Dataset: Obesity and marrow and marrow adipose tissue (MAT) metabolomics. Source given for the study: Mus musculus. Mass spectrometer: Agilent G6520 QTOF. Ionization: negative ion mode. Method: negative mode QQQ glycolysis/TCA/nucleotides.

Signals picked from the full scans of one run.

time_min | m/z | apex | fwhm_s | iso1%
12.73 | 473.265 | 1.1e3 | 21 | -
12.73 | 318.068 | 9.3e2 | 5 | -
12.73 | 370.872 | 7.9e2 | 29 | -
12.74 | 415.181 | 8.5e2 | 35 | -
12.76 | 331.106 | 2.0e3 | 26 | -
12.76 | 699.367 | 8.1e2 | 10 | -
12.78 | 545.291 | 8.0e2 | 32 | -
12.79 | 503.277 | 2.0e3 | 73 | -
12.79 | 311.909 | 1.1e3 | 44 | -
12.79 | 177.036 | 9.7e2 | 8 | -
12.79 | 174.840 | 8.6e2 | 55 | -
12.79 | 136.936 | 8.0e2 | 14 | -
12.81 | 360.142 | 1.0e3 | 16 | -
12.81 | 297.032 | 9.2e2 | 94 | -
12.81 | 132.869 | 8.2e2 | 27 | -
12.83 | 289.090 | 8.5e2 | 7 | -
12.84 | 128.035 | 1.4e3 | 30 | -
12.84 | 490.281 | 8.4e2 | 24 | -
12.84 | 337.901 | 7.8e2 | 32 | -
12.84 | 500.255 | 7.8e2 | 11 | -
12.86 | 348.877 | 1.2e3 | 34 | -
12.86 | 517.277 | 1.1e3 | 38 | -
12.86 | 396.869 | 1.0e3 | 9 | -
12.86 | 543.295 | 8.2e2 | 7 | -
12.86 | 419.213 | 8.1e2 | 57 | -
12.88 | 174.955 | 2.4e3 | 110 | -
12.88 | 488.278 | 1.9e3 | 77 | -
12.88 | 256.237 | 1.5e3 | 11 | -
12.88 | 444.240 | 1.4e3 | 23 | -
12.88 | 270.901 | 1.2e3 | 26 | -
12.88 | 136.933 | 8.1e2 | 22 | -
12.88 | 325.185 | 8.1e2 | 16 | -
12.89 | 164.837 | 1.8e3 | 114 | -
12.89 | 530.307 | 1.2e3 | 7 | -
12.89 | 531.298 | 1.2e3 | 17 | -
12.89 | 257.927 | 9.2e2 | 7 | -
12.91 | 268.903 | 2.2e3 | 148 | -
12.91 | 290.073 | 8.9e2 | 12 | -
12.91 | 201.803 | 8.9e2 | 14 | -
12.93 | 366.889 | 1.7e3 | 61 | -
12.93 | 317.093 | 1.4e3 | 7 | -
12.94 | 326.024 | 1.5e3 | 58 | -
12.94 | 284.270 | 1.3e3 | 93 | -
12.94 | 212.929 | 1.2e3 | 28 | -
12.94 | 330.922 | 1.1e3 | 26 | -
12.94 | 314.906 | 1.0e3 | 14 | -
12.96 | 341.035 | 1.5e3 | 65 | -
12.96 | 253.019 | 9.2e2 | 8 | -
12.96 | 330.084 | 8.9e2 | 26 | -
12.98 | 289.911 | 1.4e3 | 37 | -
12.98 | 346.878 | 1.2e3 | 111 | -
12.99 | 250.982 | 1.6e3 | 21 | -
12.99 | 338.898 | 7.7e2 | 37 | -
13.01 | 462.271 | 9.7e2 | 48 | -
13.01 | 330.976 | 8.9e2 | 8 | -
13.03 | 513.297 | 1.7e3 | 81 | -
13.03 | 317.097 | 1.3e3 | 12 | -
13.04 | 388.135 | 2.0e3 | 102 | -
13.04 | 209.936 | 1.9e3 | 27 | -
13.04 | 396.871 | 9.0e2 | 8 | -
13.04 | 431.183 | 8.9e2 | 27 | -
13.04 | 311.907 | 8.7e2 | 10 | -
13.04 | 370.873 | 8.3e2 | 10 | -
13.06 | 516.279 | 9.2e2 | 16 | -
13.08 | 663.343 | 9.7e2 | 42 | -
13.09 | 505.280 | 9.8e2 | 40 | -
13.09 | 729.362 | 8.3e2 | 27 | -
13.09 | 458.227 | 7.7e2 | 13 | -
13.11 | 257.927 | 8.0e2 | 14 | -
13.11 | 259.922 | 7.8e2 | 27 | -
13.14 | 330.979 | 1.0e3 | 5 | -
13.14 | 195.035 | 8.5e2 | 7 | -
13.14 | 255.825 | 8.5e2 | 39 | -
13.16 | 780.021 | 2.5e3 | 29 | -
13.18 | 644.031 | 1.3e3 | 27 | -
13.18 | 657.968 | 9.6e2 | 15 | -
13.21 | 766.078 | 2.0e3 | 29 | -
13.21 | 655.983 | 9.1e2 | 30 | -
13.21 | 781.022 | 8.2e2 | 29 | -
13.21 | 285.100 | 8.1e2 | 13 | -
13.23 | 119.021 | 9.0e2 | 11 | -
13.24 | 503.281 | 1.2e3 | 6 | -
13.27 | 408.014 | 1.8e3 | 23 | -
13.27 | 291.090 | 1.1e3 | 15 | -
13.27 | 548.045 | 1.1e3 | 26 | -
13.29 | 621.996 | 1.6e3 | 27 | -
13.29 | 128.037 | 8.7e2 | 9 | -
13.31 | 684.087 | 1.8e3 | 23 | -
13.31 | 635.971 | 1.1e3 | 22 | -
13.31 | 577.037 | 1.1e3 | 24 | -
13.31 | 599.016 | 8.3e2 | 24 | -
13.34 | 600.012 | 1.6e3 | 23 | -
13.34 | 795.993 | 8.9e2 | 16 | -
13.36 | 932.638 | 1.7e3 | 15 | 95
13.36 | 544.055 | 1.6e3 | 22 | -
13.36 | 421.227 | 1.1e3 | 52 | -
13.36 | 637.967 | 7.7e2 | 16 | -
13.37 | 1081.117 | 2.5e3 | 14 | 37
13.37 | 706.073 | 1.4e3 | 26 | -
13.37 | 662.337 | 1.0e3 | 13 | -
13.39 | 558.067 | 1.9e3 | 19 | 27
13.39 | 737.040 | 1.6e3 | 26 | -
13.39 | 621.000 | 9.8e2 | 25 | -
13.39 | 605.075 | 9.1e2 | 9 | -
13.41 | 311.170 | 9.8e2 | 23 | -
13.41 | 542.267 | 9.7e2 | 6 | -
13.41 | 328.046 | 8.2e2 | 21 | -
13.41 | 230.985 | 7.9e2 | 16 | -
13.41 | 566.055 | 7.8e2 | 28 | -
13.42 | 662.606 | 1.3e3 | 18 | -
13.42 | 613.988 | 1.1e3 | 24 | -
13.47 | 874.115 | 9.9e2 | 16 | 47
13.47 | 121.038 | 8.4e2 | 17 | -
13.49 | 272.887 | 1.0e3 | 62 | -
13.49 | 380.977 | 9.2e2 | 76 | -
13.49 | 195.906 | 8.9e2 | 45 | -
13.51 | 195.036 | 1.0e3 | 16 | -
13.54 | 996.162 | 1.7e3 | 15 | 43
13.54 | 257.927 | 9.7e2 | 8 | -
13.54 | 230.988 | 7.8e2 | 51 | -
13.59 | 663.353 | 9.0e2 | 10 | -
13.61 | 314.910 | 8.9e2 | 20 | -
13.61 | 419.207 | 8.8e2 | 12 | -
13.61 | 253.017 | 8.7e2 | 15 | -
13.61 | 255.824 | 8.6e2 | 28 | -
13.61 | 317.092 | 8.0e2 | 11 | -
13.61 | 431.178 | 7.9e2 | 5 | -
13.61 | 135.895 | 7.8e2 | 45 | -
13.62 | 138.981 | 1.4e3 | 15 | -
13.62 | 517.276 | 1.1e3 | 10 | 44
13.62 | 462.273 | 1.0e3 | 15 | -
13.62 | 545.296 | 8.7e2 | 29 | -
13.64 | 192.992 | 2.0e3 | 17 | -
13.64 | 270.957 | 1.2e3 | 8 | -
13.64 | 407.282 | 9.3e2 | 21 | -
13.64 | 360.149 | 9.0e2 | 8 | -
13.67 | 341.033 | 1.4e3 | 10 | -
13.67 | 128.035 | 1.2e3 | 120 | -
13.69 | 261.059 | 1.4e3 | 66 | -
13.69 | 329.097 | 1.2e3 | 21 | -
13.69 | 153.872 | 1.1e3 | 9 | -
13.69 | 270.953 | 9.9e2 | 17 | -
13.71 | 348.877 | 1.0e3 | 47 | -
13.71 | 490.278 | 9.0e2 | 17 | -
13.71 | 177.038 | 8.3e2 | 9 | -
13.72 | 530.306 | 1.0e3 | 21 | -
13.72 | 585.345 | 9.2e2 | 49 | -
13.72 | 474.250 | 8.6e2 | 20 | -
13.72 | 505.277 | 8.5e2 | 30 | -
13.72 | 491.275 | 7.9e2 | 14 | -
13.74 | 329.094 | 1.3e3 | 21 | -
13.74 | 484.237 | 8.7e2 | 5 | -
13.74 | 445.228 | 8.3e2 | 10 | -
13.74 | 141.018 | 8.3e2 | 42 | -
13.76 | 433.296 | 1.4e3 | 58 | -
13.76 | 446.235 | 9.5e2 | 20 | -
13.76 | 544.293 | 9.4e2 | 13 | -
13.76 | 330.920 | 9.1e2 | 21 | -
13.76 | 195.034 | 8.5e2 | 22 | -
13.77 | 288.069 | 1.4e3 | 59 | -
13.77 | 346.095 | 7.9e2 | 19 | -
13.79 | 347.091 | 2.0e3 | 193 | 34
13.79 | 341.034 | 1.5e3 | 110 | -
13.79 | 257.929 | 1.1e3 | 27 | -
13.79 | 390.132 | 1.0e3 | 22 | -
13.79 | 473.265 | 1.0e3 | 22 | -
13.79 | 460.238 | 9.0e2 | 20 | -
13.79 | 259.924 | 8.5e2 | 40 | -
13.81 | 211.932 | 1.1e3 | 23 | -
13.81 | 333.110 | 9.4e2 | 13 | -
13.82 | 517.282 | 1.4e3 | 22 | 42
13.82 | 253.014 | 1.3e3 | 22 | -
13.82 | 330.084 | 9.2e2 | 8 | -
13.82 | 665.335 | 7.8e2 | 41 | -
13.84 | 272.889 | 1.4e3 | 10 | -
13.84 | 356.995 | 8.6e2 | 20 | -
13.84 | 543.291 | 8.1e2 | 22 | -
13.86 | 270.903 | 1.6e3 | 63 | -
13.87 | 180.991 | 9.3e2 | 33 | -
13.87 | 431.187 | 8.1e2 | 21 | -
13.89 | 530.309 | 1.3e3 | 25 | -
13.89 | 132.872 | 8.3e2 | 11 | -
13.94 | 531.285 | 1.2e3 | 19 | -
13.94 | 325.182 | 7.8e2 | 18 | -
13.95 | 462.268 | 1.3e3 | 54 | -
13.95 | 294.888 | 8.1e2 | 8 | -
13.97 | 358.162 | 8.0e2 | 13 | -
13.97 | 458.222 | 7.8e2 | 28 | -
14.00 | 445.235 | 9.5e2 | 11 | -
14.00 | 485.270 | 8.0e2 | 32 | -
14.02 | 698.082 | 1.6e3 | 16 | -
14.02 | 684.087 | 1.4e3 | 15 | 36
14.04 | 304.065 | 1.3e3 | 116 | -
14.04 | 272.887 | 1.1e3 | 48 | -
14.04 | 598.014 | 1.1e3 | 17 | -
14.04 | 490.284 | 9.2e2 | 15 | -
14.05 | 700.069 | 1.2e3 | 8 | 34
14.05 | 431.179 | 1.1e3 | 21 | -
14.05 | 177.041 | 9.5e2 | 11 | -
14.05 | 446.240 | 8.8e2 | 25 | -
